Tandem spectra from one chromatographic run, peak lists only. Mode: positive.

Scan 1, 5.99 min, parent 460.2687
peak_mz | RA
460.2697 | 12
437.1961 | 9
415.2106 | 40
281.1375 | 7
135.0807 | 28
129.0549 | 4
119.0853 | 100
107.0850 | 10
91.0553 | 5
46.0675 | 5

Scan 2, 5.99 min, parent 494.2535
peak_mz | RA
415.2135 | 18
281.1387 | 4
135.0813 | 11
119.0867 | 55
107.0861 | 4
80.0512 | 100

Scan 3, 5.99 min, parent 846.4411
peak_mz | RA
432.2383 | 26
416.2178 | 4
415.2114 | 100
397.2015 | 3
295.1202 | 4
281.1395 | 14
135.0813 | 10
119.0861 | 27

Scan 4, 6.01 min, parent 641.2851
peak_mz | RA
525.1802 | 8
453.1555 | 28
434.6860 | 43
434.1843 | 100
367.1481 | 63
300.1106 | 60
233.0735 | 40
227.0799 | 8
166.0407 | 23
119.0846 | 23

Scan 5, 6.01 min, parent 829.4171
peak_mz | RA
531.2735 | 100
437.1917 | 6
434.1809 | 16
415.2137 | 65
411.1787 | 9
397.2002 | 14
281.1369 | 8
135.0811 | 12
133.0663 | 10
119.0852 | 60

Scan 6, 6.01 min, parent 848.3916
peak_mz | RA
434.2410 | 9
433.2415 | 14
432.2363 | 13
417.2176 | 40
416.2137 | 100
415.2108 | 30
281.1393 | 4
135.0802 | 6
120.0889 | 9
119.0857 | 24

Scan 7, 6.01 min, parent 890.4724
peak_mz | RA
476.2739 | 18
453.1507 | 14
432.2473 | 13
417.2204 | 13
416.2181 | 20
415.2117 | 100
300.1126 | 10
135.0818 | 10
120.0885 | 12
119.0851 | 45

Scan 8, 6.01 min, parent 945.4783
peak_mz | RA
531.3123 | 7
531.2737 | 100
415.2156 | 31
411.1766 | 9
397.1898 | 9
307.1112 | 10
235.1485 | 4
135.0759 | 4
133.0662 | 8
119.0851 | 24

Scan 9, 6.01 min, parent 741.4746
peak_mz | RA
437.2020 | 8
432.2373 | 28
415.2091 | 100
310.2326 | 10
293.2113 | 6
292.2258 | 63
281.1303 | 8
275.2059 | 11
135.0792 | 22
119.0841 | 48

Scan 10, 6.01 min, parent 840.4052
peak_mz | RA
805.4431 | 21
633.3003 | 89
426.6964 | 25
426.1965 | 100
415.2139 | 80
359.1592 | 44
292.1226 | 29
225.0839 | 54
135.0748 | 16
119.0869 | 30

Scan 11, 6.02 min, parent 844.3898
peak_mz | RA
432.2412 | 26
416.2136 | 3
415.2103 | 100
413.1538 | 5
412.2536 | 2
397.1975 | 2
281.1360 | 9
135.0789 | 6
119.0855 | 18

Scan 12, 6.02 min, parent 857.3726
peak_mz | RA
839.3481 | 32
769.2764 | 31
443.2768 | 24
443.1708 | 100
437.1949 | 23
415.2142 | 26
349.0385 | 23
309.0981 | 25
135.0819 | 28
119.0841 | 38

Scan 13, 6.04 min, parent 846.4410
peak_mz | RA
432.2364 | 24
415.2092 | 100
397.1994 | 3
295.1172 | 3
281.1383 | 10
135.0806 | 8
119.0856 | 24

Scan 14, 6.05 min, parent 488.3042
peak_mz | RA
488.3066 | 7
471.1802 | 10
453.1994 | 10
415.2256 | 8
397.1289 | 13
385.1114 | 12
219.1024 | 16
135.0805 | 10
119.0851 | 30
74.0976 | 100

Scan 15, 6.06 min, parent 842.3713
peak_mz | RA
825.3513 | 2
438.2119 | 3
437.1853 | 3
432.2374 | 33
428.2113 | 6
415.2126 | 100
295.1158 | 3
281.1347 | 6
135.0790 | 9
119.0851 | 25

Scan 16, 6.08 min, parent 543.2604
peak_mz | RA
483.1790 | 20
441.1888 | 60
437.1897 | 100
357.1360 | 44
339.1268 | 80
307.0977 | 22
279.0953 | 46
251.1095 | 17
215.0703 | 56
203.0709 | 14

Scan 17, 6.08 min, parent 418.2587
peak_mz | RA
401.2107 | 100
329.1539 | 15
311.1519 | 21
209.0911 | 20
201.1132 | 34
129.0541 | 60
120.0877 | 30
119.0847 | 74
111.0418 | 17
46.0675 | 28

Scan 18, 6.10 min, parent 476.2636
peak_mz | RA
458.2033 | 8
430.1331 | 7
415.2174 | 56
281.1361 | 16
163.0760 | 12
147.0682 | 9
135.0823 | 33
133.0902 | 8
119.0848 | 100
107.0846 | 17

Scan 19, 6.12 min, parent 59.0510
peak_mz | RA
59.0482 | 6
53.0022 | 2
44.0282 | 5
43.0208 | 100
42.0141 | 11
41.0411 | 8

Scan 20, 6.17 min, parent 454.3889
peak_mz | RA
454.3884 | 100
437.1935 | 14
436.3198 | 14
394.3784 | 60
394.3627 | 65
362.3413 | 13
306.2786 | 12
295.2694 | 9
205.1242 | 13
163.0703 | 10

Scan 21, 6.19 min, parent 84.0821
peak_mz | RA
57.9365 | 4
43.0569 | 12
42.0371 | 100
41.0420 | 27

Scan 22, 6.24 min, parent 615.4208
peak_mz | RA
598.3950 | 100
574.3146 | 31
485.3128 | 13
423.3351 | 6
358.2055 | 29
324.2410 | 7
241.1886 | 6
211.1446 | 17
183.1481 | 9
70.0680 | 6

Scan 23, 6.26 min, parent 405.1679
peak_mz | RA
405.1706 | 20
237.0784 | 10
227.1416 | 28
195.0664 | 100
185.0989 | 18
179.0331 | 51
151.0350 | 8
135.1194 | 8
123.0432 | 11
107.0471 | 10

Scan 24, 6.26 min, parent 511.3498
peak_mz | RA
511.3451 | 100
493.3991 | 15
483.3686 | 11
342.2111 | 24
321.2899 | 12
229.1278 | 5
186.1207 | 5
163.0783 | 4
129.1022 | 11
107.0493 | 5

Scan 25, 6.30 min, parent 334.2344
peak_mz | RA
334.2329 | 100
281.0491 | 9
84.9611 | 5
56.9665 | 6

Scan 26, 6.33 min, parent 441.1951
peak_mz | RA
423.4028 | 84
423.1775 | 81
395.1750 | 22
367.1189 | 100
349.1083 | 66
304.2969 | 20
207.1089 | 28
189.0952 | 39
153.0200 | 49
135.0455 | 16

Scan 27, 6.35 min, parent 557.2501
peak_mz | RA
557.2548 | 100
500.2159 | 6

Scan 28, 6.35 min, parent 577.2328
peak_mz | RA
577.2363 | 42
531.2593 | 7
531.2269 | 100
457.1638 | 10
324.1295 | 4

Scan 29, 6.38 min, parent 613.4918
peak_mz | RA
578.3575 | 13
318.2353 | 100
317.2276 | 10
216.1021 | 3
109.1057 | 6

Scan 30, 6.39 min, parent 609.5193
peak_mz | RA
355.0795 | 91
316.2245 | 36
314.2682 | 18
296.2576 | 55
278.2561 | 100
278.2427 | 33
261.2189 | 30
243.2168 | 18
243.2005 | 21
219.1116 | 20

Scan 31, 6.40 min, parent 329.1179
peak_mz | RA
329.1192 | 26
314.0941 | 100
311.1027 | 38
301.1167 | 33
299.0682 | 28
285.0960 | 27
284.1235 | 12
269.1069 | 22
98.9845 | 56
93.0692 | 10

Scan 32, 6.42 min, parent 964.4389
peak_mz | RA
964.4398 | 100
517.2222 | 2
499.2144 | 4
431.1866 | 9
413.1841 | 4
327.1422 | 16
241.1060 | 10
155.0708 | 18
69.0370 | 3
69.0333 | 2

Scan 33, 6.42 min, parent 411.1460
peak_mz | RA
411.1432 | 100
383.1489 | 24
245.0835 | 9
217.0865 | 33
199.0795 | 5
179.0724 | 11
175.0326 | 8
171.0801 | 7
161.0562 | 5
121.0673 | 9

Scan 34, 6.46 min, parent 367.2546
peak_mz | RA
367.2510 | 22
311.0968 | 61
309.0697 | 20
299.0497 | 100
267.1633 | 57
72.0813 | 15

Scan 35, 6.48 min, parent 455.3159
peak_mz | RA
437.1937 | 27
399.1417 | 90
381.1313 | 73
223.0950 | 43
221.1164 | 100
219.1007 | 25
205.0851 | 41
203.1047 | 30
177.0532 | 29
163.0382 | 35

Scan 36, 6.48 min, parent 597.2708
peak_mz | RA
489.1971 | 41
471.1817 | 13
327.1445 | 78
309.1351 | 15
245.1034 | 66
227.0919 | 92
209.0813 | 24
101.0604 | 14
83.0501 | 100
55.0573 | 11

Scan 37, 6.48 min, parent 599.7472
peak_mz | RA
499.6631 | 42
426.1129 | 18
409.1413 | 14
327.1416 | 41
309.1326 | 13
281.0716 | 14
227.0901 | 37
194.9926 | 17
83.0498 | 100
55.0566 | 19

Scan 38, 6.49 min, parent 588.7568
peak_mz | RA
489.2127 | 17
471.1828 | 55
327.1383 | 56
309.1354 | 17
245.1031 | 65
227.0938 | 78
127.0396 | 13
109.0283 | 12
101.0610 | 26
83.0494 | 100

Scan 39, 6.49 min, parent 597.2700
peak_mz | RA
489.1935 | 34
471.1869 | 16
327.1441 | 75
309.1312 | 15
245.1023 | 64
227.0912 | 95
209.0807 | 17
127.0377 | 12
101.0593 | 17
83.0497 | 100

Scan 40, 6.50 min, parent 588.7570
peak_mz | RA
489.1909 | 14
327.1447 | 61
309.1349 | 20
294.2343 | 17
245.1016 | 51
228.0982 | 17
227.0880 | 70
209.0832 | 34
101.0625 | 16
83.0495 | 100

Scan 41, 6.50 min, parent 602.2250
peak_mz | RA
602.2293 | 100
557.3676 | 21
556.1211 | 9
489.3253 | 16
263.1371 | 15
227.1734 | 14

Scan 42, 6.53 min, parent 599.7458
peak_mz | RA
499.1666 | 34
426.1142 | 27
425.0960 | 31
328.1524 | 23
327.1413 | 29
282.0762 | 29
235.0262 | 33
227.0907 | 76
97.0301 | 25
83.0502 | 100

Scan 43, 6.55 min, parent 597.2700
peak_mz | RA
353.1115 | 20
327.1446 | 70
309.1280 | 19
302.3021 | 94
245.1027 | 64
227.0896 | 64
209.0815 | 19
101.0600 | 29
83.0495 | 100
55.0579 | 24

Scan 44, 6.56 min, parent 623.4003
peak_mz | RA
606.3943 | 28
314.2628 | 27
296.2592 | 26
294.2395 | 100
294.1395 | 52
293.1374 | 29
209.0796 | 49
179.1417 | 15
149.0594 | 32
143.1043 | 14

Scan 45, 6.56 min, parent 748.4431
peak_mz | RA
455.2609 | 7
455.2334 | 15
455.2206 | 63
455.1931 | 15
453.1871 | 100
296.2587 | 6
294.2483 | 27
221.1229 | 16
205.1206 | 5
205.0893 | 35

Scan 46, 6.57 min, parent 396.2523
peak_mz | RA
396.2570 | 100
298.1129 | 5
205.0690 | 18
190.0575 | 15
187.0606 | 42
159.0694 | 10
158.0545 | 18
102.1285 | 3

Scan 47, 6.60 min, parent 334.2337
peak_mz | RA
334.2304 | 100
283.0493 | 13
267.0112 | 11
225.0644 | 46
223.0593 | 24
209.0282 | 86
208.0296 | 10
207.0303 | 38
191.0005 | 6
95.0872 | 9

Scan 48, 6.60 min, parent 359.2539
peak_mz | RA
296.2562 | 20
243.2137 | 74
127.0008 | 13
109.1044 | 37
95.0886 | 46
81.0767 | 32
80.0524 | 32
79.0519 | 100
67.0577 | 63
46.0658 | 88

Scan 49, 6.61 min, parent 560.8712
peak_mz | RA
544.3515 | 100
516.3572 | 36
499.3280 | 18
431.2672 | 40
403.2750 | 19
397.2818 | 13
386.2437 | 10
318.1833 | 35
284.1974 | 16
86.0983 | 21

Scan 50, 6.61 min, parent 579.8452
peak_mz | RA
579.8389 | 100
545.3344 | 7
532.9417 | 62
195.1129 | 33

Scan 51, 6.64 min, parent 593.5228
peak_mz | RA
296.2612 | 65
280.2668 | 100
279.2337 | 29
278.2514 | 31
263.2433 | 27
245.2247 | 13
243.2117 | 11
175.1446 | 9
95.0854 | 12
81.0711 | 9

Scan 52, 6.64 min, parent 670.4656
peak_mz | RA
373.1960 | 6
298.2833 | 13
280.2667 | 100
263.2380 | 23
263.2302 | 5
245.2310 | 10
175.1468 | 6
161.1380 | 8
123.1169 | 9
95.0866 | 5

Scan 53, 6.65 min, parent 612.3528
peak_mz | RA
612.3594 | 45
571.2922 | 100
566.3119 | 56
357.0721 | 47
317.2297 | 62
181.0872 | 45
163.0766 | 57
145.0635 | 43
133.0663 | 47
107.0525 | 43

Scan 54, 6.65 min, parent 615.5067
peak_mz | RA
556.3160 | 5
321.2505 | 4
320.2558 | 42
318.2428 | 100
317.2253 | 11
107.0502 | 2

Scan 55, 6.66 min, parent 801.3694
peak_mz | RA
801.3630 | 100
752.3102 | 44
611.3967 | 17
603.2632 | 20
327.1482 | 13
277.1250 | 12
241.1065 | 19
173.0780 | 16
155.0704 | 75
69.0344 | 18

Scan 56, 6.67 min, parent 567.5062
peak_mz | RA
465.1958 | 8
326.2034 | 20
280.2540 | 43
270.2466 | 30
185.0546 | 20
163.0738 | 39
161.0608 | 28
131.0486 | 100
103.0532 | 19
68.0482 | 6

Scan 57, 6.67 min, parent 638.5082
peak_mz | RA
341.3093 | 18
341.2284 | 18
298.2698 | 26
280.2592 | 100
121.1034 | 5
109.1009 | 16

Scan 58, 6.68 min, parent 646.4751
peak_mz | RA
646.4764 | 100
629.4566 | 17
611.3896 | 22
334.2227 | 16
320.2474 | 8
318.2361 | 16
290.2697 | 36
179.0677 | 9
89.0583 | 10
87.0417 | 2

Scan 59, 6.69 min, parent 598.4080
peak_mz | RA
589.8866 | 20
557.3154 | 15
330.1537 | 11
320.2684 | 19
320.2491 | 100
245.0979 | 13
189.0919 | 11
86.0947 | 4
83.0579 | 8
83.0479 | 6

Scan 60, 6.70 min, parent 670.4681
peak_mz | RA
653.4669 | 10
635.4236 | 36
617.4485 | 13
409.2700 | 5
320.2597 | 5
280.2618 | 100
263.2415 | 14
245.2306 | 10
245.2144 | 3
81.0715 | 4

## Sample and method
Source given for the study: unidentified soil organisms
Acquired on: TripleTOF 5600
Method: positive mode, TripleTOF 5600
Material: soil
Data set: Nitrogen deposition soil samples
Repository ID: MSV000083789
